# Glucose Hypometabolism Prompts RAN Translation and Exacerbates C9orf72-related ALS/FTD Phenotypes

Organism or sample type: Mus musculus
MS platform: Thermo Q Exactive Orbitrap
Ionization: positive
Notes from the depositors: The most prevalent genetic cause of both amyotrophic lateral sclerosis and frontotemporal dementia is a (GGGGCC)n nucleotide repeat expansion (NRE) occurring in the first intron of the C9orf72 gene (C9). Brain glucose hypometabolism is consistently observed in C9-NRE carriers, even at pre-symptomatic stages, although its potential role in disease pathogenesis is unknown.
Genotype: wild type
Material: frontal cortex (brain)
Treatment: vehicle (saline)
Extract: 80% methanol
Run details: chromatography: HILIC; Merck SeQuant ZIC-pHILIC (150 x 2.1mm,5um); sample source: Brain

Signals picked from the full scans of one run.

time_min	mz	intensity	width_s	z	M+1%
10.55	329.192	4.2e4	10	-	-
10.55	140.081	4.2e4	25	-	-
10.55	219.097	3.7e4	10	-	-
10.55	180.076	3.6e4	8	-	-
10.57	170.092	2.1e5	55	-	-
10.57	132.071	1.9e5	19	-	-
10.57	132.072	1.6e5	8	-	-
10.57	310.131	1.6e5	24	-	-
10.57	181.108	1.6e5	11	-	-
10.57	291.118	1.3e5	15	-	-
10.57	198.087	1.1e5	11	-	-
10.57	87.055	1.0e5	12	-	-
10.57	116.034	9.1e4	10	-	-
10.57	204.134	6.9e4	16	-	-
10.57	73.789	6.8e4	11	-	-
10.57	279.100	6.3e4	19	-	-
10.57	165.113	6.1e4	15	-	-
10.57	155.042	5.9e4	15	-	-
10.57	164.081	5.5e4	12	-	-
10.57	227.098	4.7e4	7	-	-
10.57	157.060	4.4e4	15	-	-
10.57	591.105	4.2e4	5	-	-
10.57	247.139	4.1e4	7	-	-
10.57	134.058	4.0e4	7	-	-
10.57	101.034	3.6e4	5	-	-
10.59	175.107	2.4e5	30	-	-
10.59	291.154	2.0e5	9	-	-
10.59	246.155	1.9e5	12	-	-
10.59	236.123	1.8e5	12	-	-
10.59	332.561	1.7e5	11	2	32
10.59	209.103	8.2e4	10	-	-
10.59	132.083	7.6e4	25	-	-
10.59	329.148	7.3e4	7	-	-
10.59	241.049	7.0e4	45	-	-
10.59	120.102	6.4e4	24	-	-
10.59	235.912	6.3e4	15	-	-
10.59	343.164	5.6e4	10	-	-
10.59	273.107	4.8e4	13	-	-
10.59	109.076	4.7e4	15	-	-
10.59	88.112	4.4e4	17	-	-
10.59	140.070	4.4e4	7	-	-
10.61	117.066	2.9e5	12	-	-
10.61	228.110	2.7e5	11	-	-
10.61	438.200	1.4e5	9	-	-
10.61	488.073	7.7e4	9	-	-
10.61	341.077	6.7e4	10	-	-
10.61	233.914	6.0e4	13	-	-
10.61	686.096	5.6e4	11	-	-
10.61	133.105	5.5e4	23	-	-
10.61	288.064	4.7e4	7	-	-
10.61	466.091	4.6e4	9	-	-
10.61	150.054	4.5e4	21	-	-
10.61	204.122	4.3e4	15	-	-
10.61	125.107	4.2e4	17	-	-
10.61	225.053	3.7e4	12	-	-
10.61	392.286	3.6e4	12	-	-
10.63	249.095	1.7e5	13	-	-
10.63	248.112	1.3e5	12	-	-
10.63	173.020	7.8e4	12	-	-
10.63	128.081	7.7e4	18	-	-
10.63	245.073	5.7e4	6	-	-
10.63	442.168	5.3e4	9	-	-
10.63	288.118	5.2e4	18	-	-
10.63	556.132	5.1e4	6	-	-
10.63	152.081	4.5e4	40	-	-
10.63	301.186	4.2e4	7	-	-
10.63	378.115	3.9e4	7	-	-
10.63	329.004	3.5e4	18	-	-
10.63	181.097	3.2e4	17	-	-
10.63	327.007	2.7e4	15	-	-
10.65	234.076	1.4e5	17	-	-
10.65	320.036	1.4e5	13	-	-
10.65	254.018	1.1e5	11	-	-
10.65	401.213	8.6e4	9	-	-
10.65	362.131	8.2e4	10	-	-
10.65	217.060	8.1e4	10	-	-
10.65	206.113	7.8e4	10	-	-
10.65	172.169	6.9e4	22	-	-
10.65	194.102	6.7e4	21	-	-
10.65	152.070	6.7e4	24	-	-
10.65	110.060	5.6e4	22	-	-
10.65	228.097	5.5e4	13	-	-
10.65	185.032	5.4e4	11	-	-
10.65	771.186	4.7e4	5	-	-
10.65	879.168	4.5e4	6	-	-
10.65	420.161	4.3e4	10	-	-
10.65	163.071	4.3e4	7	-	-
10.65	105.110	4.0e4	15	-	-
10.65	122.071	3.6e4	10	-	-
10.67	126.055	2.2e5	225	-	-
10.67	427.150	1.3e5	10	-	-
10.67	195.002	1.1e5	11	-	-
10.67	150.076	7.7e4	12	-	-
10.67	402.143	6.5e4	19	-	-
10.67	298.096	5.4e4	12	-	-
10.67	139.050	5.2e4	37	-	-
10.67	136.112	4.4e4	28	-	-
10.67	187.107	3.6e4	22	-	-
10.67	250.050	3.4e4	11	-	-
10.67	176.110	2.2e4	7	-	-
10.69	294.040	9.5e4	11	-	-
10.69	250.093	9.2e4	13	-	-
10.69	646.173	6.3e4	6	-	-
10.69	155.117	5.5e4	35	-	-
10.69	323.144	5.4e4	10	-	-
10.69	168.065	4.8e4	21	-	-
10.69	228.195	4.7e4	11	-	-
10.69	475.081	4.4e4	5	-	-
10.69	207.159	3.9e4	23	-	-
10.69	172.133	3.9e4	27	-	-
10.69	161.070	3.7e4	11	-	-
10.69	272.170	3.7e4	18	-	-
10.69	172.071	3.1e4	9	-	-
10.69	133.076	2.6e4	22	-	-
10.71	122.081	2.4e5	21	-	-
10.71	453.100	1.4e5	10	-	-
10.71	260.026	1.4e5	11	-	-
10.71	164.091	1.0e5	21	-	-
10.71	270.108	8.6e4	9	-	-
10.71	218.149	7.5e4	13	-	-
10.71	124.075	5.9e4	22	-	-
10.71	207.076	5.7e4	7	-	-
10.71	456.183	5.2e4	6	-	-
10.71	164.143	5.1e4	34	-	-
10.71	280.138	4.9e4	5	-	-
10.71	135.055	4.6e4	23	-	-
10.71	304.174	4.6e4	25	-	-
10.71	153.065	4.4e4	10	-	-
10.71	342.018	4.1e4	10	-	-
10.71	192.065	4.0e4	7	-	-
10.71	233.149	3.8e4	9	-	-
10.71	152.047	3.3e4	10	-	-
10.71	230.139	3.3e4	25	-	-
10.71	276.165	2.8e4	10	-	-
10.71	144.102	2.5e4	19	-	-
10.73	231.064	9.8e4	10	-	-
10.73	205.060	8.6e4	15	-	-
10.73	260.134	5.9e4	11	-	-
10.73	157.097	4.7e4	40	-	-
10.73	236.112	4.7e4	9	-	-
10.73	122.060	4.1e4	23	-	-
10.73	160.096	4.1e4	18	-	-
10.73	186.034	3.9e4	11	-	-
10.73	193.143	3.7e4	18	-	-
10.73	89.071	3.3e4	17	-	-
10.73	113.090	3.1e4	12	-	-
10.73	257.148	3.0e4	8	-	-
10.73	191.040	2.8e4	11	-	-
10.75	303.050	9.5e4	7	-	-
10.75	168.123	9.2e4	30	-	-
10.75	473.118	6.8e4	11	-	-
10.75	132.065	6.1e4	13	-	-
10.75	102.066	5.8e4	23	-	-
10.75	241.153	5.6e4	16	-	-
10.75	305.048	4.7e4	7	-	-
10.75	365.104	4.7e4	12	-	-
10.75	120.080	4.1e4	29	-	-
10.75	156.102	4.1e4	21	-	-
10.75	119.060	3.2e4	17	-	-
10.77	198.084	2.9e5	9	-	-
10.77	268.103	1.5e5	21	-	-
10.77	190.107	7.2e4	23	-	-
10.77	167.081	6.9e4	41	-	-
10.77	138.055	6.6e4	24	-	-
10.77	186.123	6.4e4	25	-	-
10.77	214.058	5.3e4	6	-	-
10.77	262.141	5.0e4	9	-	-
10.77	189.098	4.9e4	5	-	-
10.77	124.112	4.3e4	7	-	-
10.77	129.102	4.1e4	17	-	-
10.77	219.097	3.7e4	5	-	-
10.77	251.184	2.7e4	6	-	-
10.79	349.116	3.1e5	30	1	12
10.79	263.111	3.1e5	8	1	14
10.79	157.073	2.2e5	17	-	-
10.79	88.039	2.1e5	7	-	-
10.79	234.096	1.2e5	30	-	-
10.79	320.090	1.2e5	8	-	-
10.79	146.081	1.2e5	23	-	-
10.79	103.086	1.1e5	24	-	-
10.79	150.013	8.1e4	10	-	-
10.79	121.068	7.9e4	5	-	-
10.79	370.171	7.6e4	10	-	-
10.79	179.128	7.5e4	9	-	-
10.79	213.123	6.4e4	9	-	-
10.79	320.203	6.1e4	11	-	-
10.79	228.231	5.3e4	4	-	-
10.79	169.097	5.0e4	35	-	-
10.79	122.027	5.0e4	10	-	-
10.79	279.118	5.0e4	12	-	-
10.79	161.117	3.9e4	21	-	-
10.79	165.137	2.1e4	11	-	-
10.81	163.053	2.0e5	35	-	-
10.81	113.071	1.8e5	18	-	-
10.81	136.096	1.3e5	11	-	-
10.81	350.100	1.0e5	12	-	-
10.81	270.147	9.3e4	8	-	-
10.81	239.138	9.1e4	13	-	-
10.81	137.065	8.9e4	13	-	-
10.81	155.081	8.3e4	28	-	-
